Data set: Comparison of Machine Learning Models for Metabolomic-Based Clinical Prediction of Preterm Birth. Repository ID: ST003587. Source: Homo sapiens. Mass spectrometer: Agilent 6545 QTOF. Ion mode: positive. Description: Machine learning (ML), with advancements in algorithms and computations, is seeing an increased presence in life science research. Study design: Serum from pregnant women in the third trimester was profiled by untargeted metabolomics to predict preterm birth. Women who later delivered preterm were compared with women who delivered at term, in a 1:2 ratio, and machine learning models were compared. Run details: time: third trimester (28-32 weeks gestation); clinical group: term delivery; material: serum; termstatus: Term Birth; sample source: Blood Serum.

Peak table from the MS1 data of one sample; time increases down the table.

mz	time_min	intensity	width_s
275.116	7.43	1.2e3	3
240.129	7.43	1.0e3	4
57.069	7.43	9.9e2	6
349.204	7.43	9.4e2	3
245.620	7.43	6.1e2	4
475.257	7.43	5.8e2	3
323.266	7.43	5.2e2	3
512.203	7.43	5.2e2	3
405.078	7.43	3.4e2	3
290.080	7.43	3.3e2	3
131.929	7.43	3.3e2	5
461.267	7.44	1.4e3	3
230.248	7.44	1.2e3	5
369.188	7.44	6.7e2	7
257.106	7.44	6.4e2	5
248.117	7.44	5.5e2	3
287.132	7.44	2.8e2	2
266.173	7.44	2.7e2	3
388.088	7.44	7.7e2	4
366.182	7.44	5.9e2	3
356.195	7.44	4.7e2	3
191.996	7.44	3.1e2	2
129.056	7.44	3.1e2	4
276.157	7.45	4.4e2	3
295.187	7.45	4.1e2	8
240.232	7.45	4.0e2	5
378.059	7.45	3.7e2	5
158.078	7.45	3.7e2	3
325.163	7.45	3.6e2	5
283.129	7.45	2.8e2	3
318.075	7.45	1.3e3	6
293.172	7.45	8.2e2	10
349.156	7.45	5.1e2	4
178.070	7.45	3.8e2	3
235.130	7.45	3.5e2	6
245.115	7.47	1.3e3	3
279.156	7.47	6.3e2	8
289.140	7.47	6.2e2	3
369.224	7.47	4.6e2	3
307.151	7.47	4.5e2	12
175.080	7.47	7.3e2	7
385.182	7.47	5.7e2	8
281.134	7.47	5.2e2	7
353.193	7.47	3.7e2	4
313.198	7.48	1.0e3	6
292.190	7.48	4.1e2	2
290.268	7.48	1.2e3	4
293.135	7.48	4.5e2	11
282.113	7.48	4.0e2	3
315.176	7.49	3.1e2	3
237.146	7.49	1.1e3	5
249.145	7.49	9.0e2	9
124.087	7.49	3.2e2	17
261.145	7.50	3.9e2	6
311.145	7.50	6.0e2	6
359.202	7.50	3.5e2	3
182.984	7.50	2.8e2	3
247.129	7.53	7.1e2	6
277.141	7.53	5.0e2	10
211.130	7.53	1.2e3	4
131.929	7.53	3.0e2	5
462.279	7.54	6.3e2	12
112.966	7.54	3.4e2	13
403.229	7.54	2.9e2	4
506.807	7.55	3.0e2	6
80.993	7.55	3.0e2	4
337.161	7.55	6.3e2	4
393.187	7.56	5.1e2	4
367.210	7.56	4.6e2	4
295.151	7.56	3.7e2	15
506.305	7.56	7.2e2	7
528.318	7.56	4.8e2	10
219.135	7.56	4.2e2	12
374.226	7.56	3.8e2	10
396.240	7.57	6.2e2	8
259.093	7.57	4.9e2	3
272.258	7.57	4.7e2	3
99.003	7.57	4.7e2	58
418.252	7.58	7.3e2	9
462.780	7.58	4.4e2	6
484.292	7.58	6.4e2	12
550.331	7.58	4.4e2	7
440.266	7.59	7.7e2	9
572.343	7.59	2.8e2	4
158.153	7.59	1.1e3	3
88.509	7.59	4.9e2	49
148.562	7.60	4.4e2	3
943.988	7.60	2.8e2	4
725.464	7.60	2.8e2	5
239.125	7.60	1.1e3	4
261.107	7.60	6.3e2	4
309.144	7.60	3.6e2	2
307.150	7.60	2.9e2	3
302.214	7.61	6.1e2	3
681.438	7.61	3.8e2	7
458.287	7.61	3.3e2	3
68.993	7.63	1.2e3	60
69.515	7.63	4.1e2	8
182.985	7.63	3.2e2	2
297.167	7.65	3.1e2	6
286.143	7.66	7.1e2	4
500.378	7.66	2.7e2	3
101.949	7.66	5.7e2	120
61.508	7.66	4.9e2	27
549.355	7.66	3.7e2	5
249.109	7.66	3.6e2	3
267.156	7.66	3.2e2	3
97.007	7.66	3.0e2	3
221.115	7.67	5.3e2	4
385.183	7.67	4.2e2	3
340.283	7.67	3.1e2	3
63.003	7.67	2.7e2	3
277.141	7.68	6.3e2	5
225.128	7.68	3.9e2	7
184.986	7.68	2.8e2	4
315.215	7.68	6.3e2	4
200.237	7.69	5.9e2	7
548.339	7.69	7.3e2	6
89.939	7.70	3.5e2	3
181.122	7.70	4.4e2	3
203.104	7.71	6.3e2	4
343.295	7.71	5.2e2	3
206.118	7.71	4.7e2	3
253.140	7.71	5.3e2	5
285.257	7.72	8.0e2	3
122.096	7.72	4.1e2	11
80.993	7.72	3.2e2	2
185.154	7.72	3.5e2	3
154.088	7.72	3.4e2	5
237.146	7.73	3.7e2	10
279.156	7.74	6.6e2	8
229.199	7.74	5.4e2	9
182.985	7.74	3.4e2	11
271.189	7.74	1.1e3	4
208.133	7.74	1.1e3	4
333.165	7.74	4.4e2	5
259.093	7.75	1.2e3	4
289.200	7.75	1.0e3	3
184.591	7.75	5.6e2	4
213.128	7.75	4.1e2	3
90.976	7.75	2.9e2	4
97.007	7.76	3.3e2	4
180.102	7.76	4.3e2	4
329.193	7.76	3.3e2	3
265.177	7.78	5.3e2	14
264.163	7.78	3.5e2	2
363.213	7.79	4.3e2	3
316.188	7.80	7.0e2	4
255.167	7.80	3.7e2	2
263.161	7.80	1.5e3	7
281.172	7.80	4.5e2	15
297.167	7.80	2.9e2	4
172.169	7.81	7.0e2	4
219.897	7.81	3.3e2	4
122.096	7.81	3.7e2	8
80.993	7.81	3.4e2	3
291.156	7.81	3.0e2	4
313.197	7.82	3.5e2	1
242.284	7.84	1.2e3	3
405.187	7.84	9.8e2	4
180.136	7.84	1.3e3	3
139.580	7.84	3.9e2	3
214.253	7.85	1.3e3	8
86.517	7.85	4.0e2	15
483.255	7.85	7.2e2	4
251.125	7.85	4.8e2	5
247.167	7.86	3.7e2	4
209.115	7.86	2.8e2	2
105.934	7.86	2.7e2	3
411.198	7.86	6.2e2	3
431.260	7.87	6.7e2	7
391.207	7.87	2.9e2	2
943.988	7.87	3.5e2	12
337.161	7.88	2.9e2	2
112.967	7.89	4.0e2	11
255.167	7.89	3.5e2	4
293.136	7.89	3.1e2	6
557.339	7.89	3.7e2	10
262.178	7.90	4.1e2	2
403.265	7.90	1.2e3	10
491.313	7.90	9.7e2	11
140.961	7.90	3.1e2	2
447.290	7.91	1.2e3	11
503.318	7.91	6.7e2	8
340.284	7.91	4.8e2	5
228.268	7.91	8.9e2	7
535.337	7.91	6.9e2	10
359.239	7.91	5.1e2	11
207.135	7.91	4.4e2	5
295.151	7.92	7.1e2	4
579.362	7.92	4.5e2	13
279.193	7.92	3.0e2	8
623.389	7.92	2.9e2	6
239.162	7.93	9.0e2	4
513.314	7.93	5.7e2	11
469.287	7.94	6.8e2	10
238.020	7.95	6.1e2	2
179.013	7.95	5.6e2	4
162.039	7.95	3.0e2	2
309.166	7.95	2.8e2	3
158.519	7.95	1.1e3	4
219.047	7.95	1.1e3	4
150.016	7.95	5.1e2	4
258.534	7.95	4.8e2	2
236.074	7.95	4.6e2	3
171.027	7.95	4.3e2	3
633.253	7.95	4.3e2	3
80.993	7.95	3.0e2	8
178.014	7.96	1.4e3	4
302.999	7.96	5.9e2	4
459.068	7.96	5.6e2	3
315.213	7.96	4.4e2	5
198.974	7.96	3.2e2	2
491.801	7.96	3.1e2	7
224.074	7.96	1.1e3	4
339.177	7.96	3.3e2	4
97.007	7.96	2.8e2	4
321.167	7.97	7.2e2	4
184.986	7.97	3.1e2	3
212.088	7.97	6.8e2	3
469.789	7.98	2.7e2	3
385.220	7.98	9.2e2	3
367.210	7.98	6.3e2	5
82.021	7.98	3.5e2	11
265.177	7.98	2.8e2	4
425.260	8.00	4.3e2	12
172.169	8.00	9.4e2	4
379.208	8.00	4.6e2	4
281.172	8.00	3.6e2	5
219.897	8.01	2.7e2	5
277.141	8.02	5.0e2	6
223.166	8.02	3.3e2	2
249.146	8.02	1.2e3	11
265.104	8.03	3.6e2	3
339.177	8.04	3.0e2	4
119.960	8.05	5.3e2	136
385.138	8.05	5.1e2	4
102.970	8.05	1.5e3	134
247.130	8.06	1.0e3	4
225.148	8.06	4.4e2	3
309.166	8.06	3.2e2	3
89.940	8.07	3.8e2	11
122.096	8.07	2.8e2	10
223.130	8.07	3.8e2	4
332.182	8.08	3.5e2	3
209.153	8.08	4.8e2	5
261.110	8.08	4.4e2	5
182.984	8.08	3.5e2	10
321.145	8.09	4.0e2	3
943.989	8.09	3.0e2	5
140.961	8.11	2.7e2	8
385.220	8.11	6.5e2	4
330.167	8.11	3.0e2	3
221.151	8.12	1.5e3	8
212.088	8.12	6.7e2	3
265.104	8.13	5.3e2	5
425.214	8.14	7.7e2	5
128.951	8.16	9.1e2	122
69.515	8.16	4.0e2	17
305.172	8.16	3.8e2	7
223.167	8.17	3.2e2	9
369.224	8.17	9.1e2	4
299.182	8.18	7.8e2	4
142.976	8.19	4.8e2	80
305.208	8.19	3.6e2	3
107.950	8.19	9.2e2	111
86.517	8.19	3.6e2	9
257.070	8.20	5.7e2	4
472.301	8.20	5.1e2	3
90.976	8.21	3.0e2	7
606.381	8.21	5.3e2	7
89.940	8.21	3.5e2	14
105.954	8.21	3.0e2	2
414.299	8.21	3.0e2	2
240.121	8.22	1.3e3	4
265.176	8.22	3.9e2	4
268.263	8.22	2.9e2	2
105.934	8.23	2.7e2	3
299.145	8.23	4.7e2	3
219.135	8.24	7.0e2	5
231.158	8.24	3.9e2	3
264.164	8.24	3.4e2	8
586.360	8.24	3.8e2	10
608.374	8.24	3.1e2	4
253.140	8.25	8.2e2	4
275.123	8.25	6.0e2	4
405.187	8.26	1.6e3	4
564.378	8.26	7.8e2	8
155.570	8.26	6.1e2	5
213.148	8.26	3.9e2	4
316.187	8.26	7.7e2	4
387.179	8.26	3.9e2	2
329.315	8.26	3.7e2	2
239.125	8.26	2.9e2	3
258.279	8.27	4.5e2	4
92.006	8.27	2.7e2	3
343.208	8.27	4.4e2	12
425.135	8.28	4.2e2	3
82.021	8.28	3.6e2	11
943.988	8.28	3.1e2	5
291.205	8.28	6.2e2	4
69.994	8.29	3.7e2	4
285.206	8.29	1.4e3	4
335.182	8.29	7.0e2	5
542.334	8.29	5.5e2	11
224.604	8.29	5.4e2	3
269.208	8.29	4.0e2	3
564.347	8.29	3.8e2	8
303.216	8.30	1.1e3	3
191.599	8.30	6.4e2	4
347.180	8.30	4.5e2	3
259.130	8.31	3.1e2	7
268.263	8.31	2.7e2	2
61.508	8.32	4.7e2	52
279.155	8.32	3.2e2	4
219.898	8.32	3.0e2	3
86.517	8.33	3.8e2	2
280.189	8.34	6.7e2	6
253.178	8.34	5.7e2	9
305.208	8.34	4.1e2	5
681.437	8.34	2.9e2	5
520.320	8.34	4.9e2	12
498.308	8.34	4.6e2	10
105.934	8.34	3.4e2	5
69.994	8.35	3.2e2	3
143.959	8.35	3.8e2	5
265.177	8.35	3.7e2	10
88.509	8.35	3.4e2	2
313.234	8.35	3.2e2	2
223.130	8.35	2.8e2	2
254.120	8.36	1.0e3	3
412.320	8.36	6.0e2	4
80.993	8.37	2.9e2	3
311.145	8.37	5.8e2	9
225.148	8.37	5.4e2	4
453.178	8.38	9.8e2	4
232.590	8.38	8.4e2	3
279.193	8.38	8.3e2	6
388.200	8.38	7.5e2	2
459.195	8.38	5.7e2	4
255.156	8.38	5.0e2	4
263.161	8.38	1.4e3	4
476.185	8.38	6.5e2	4
233.590	8.38	5.0e2	3
175.111	8.38	4.9e2	3
470.169	8.38	3.1e2	2
221.117	8.39	8.1e2	3
414.287	8.39	5.6e2	2
476.294	8.39	4.3e2	11
339.153	8.39	1.0e3	4
275.161	8.39	9.4e2	11
199.093	8.39	6.6e2	4
333.166	8.39	3.8e2	3
449.167	8.39	3.4e2	2
178.580	8.40	1.0e3	3
262.144	8.40	9.7e2	3
593.385	8.40	7.5e2	12
450.320	8.40	7.2e2	3
472.302	8.40	6.6e2	4
637.411	8.40	4.1e2	14
291.156	8.40	3.6e2	3
531.219	8.40	1.4e3	3
367.172	8.40	9.5e2	4
208.099	8.40	5.8e2	3
463.231	8.41	5.0e2	4
454.282	8.41	3.9e2	7
294.609	8.41	3.4e2	2
151.538	8.42	1.5e3	3
269.172	8.42	7.0e2	4
347.182	8.42	6.4e2	5
172.052	8.42	5.1e2	3
307.048	8.42	5.1e2	5
467.166	8.42	4.8e2	2
233.153	8.42	6.4e2	3
231.136	8.42	4.6e2	4
69.515	8.43	3.4e2	4
89.940	8.43	3.4e2	3
251.127	8.44	3.8e2	3
549.360	8.44	9.5e2	11
379.208	8.44	5.7e2	4
209.117	8.45	2.8e2	2
505.333	8.46	1.4e3	10
80.993	8.46	2.7e2	4
293.172	8.46	2.6e2	4
437.192	8.46	3.4e2	2
105.953	8.47	2.8e2	4
97.007	8.47	2.7e2	2
439.229	8.48	6.2e2	5
505.277	8.48	5.1e2	3
281.173	8.48	3.0e2	9
333.202	8.48	9.7e2	3
86.517	8.48	3.2e2	4
561.359	8.50	5.2e2	8
489.302	8.50	5.4e2	7
219.174	8.51	2.7e2	2
461.307	8.51	1.6e3	9
339.177	8.53	8.7e2	4
277.141	8.53	3.1e2	2
456.352	8.53	2.9e2	3
409.219	8.54	4.2e2	5
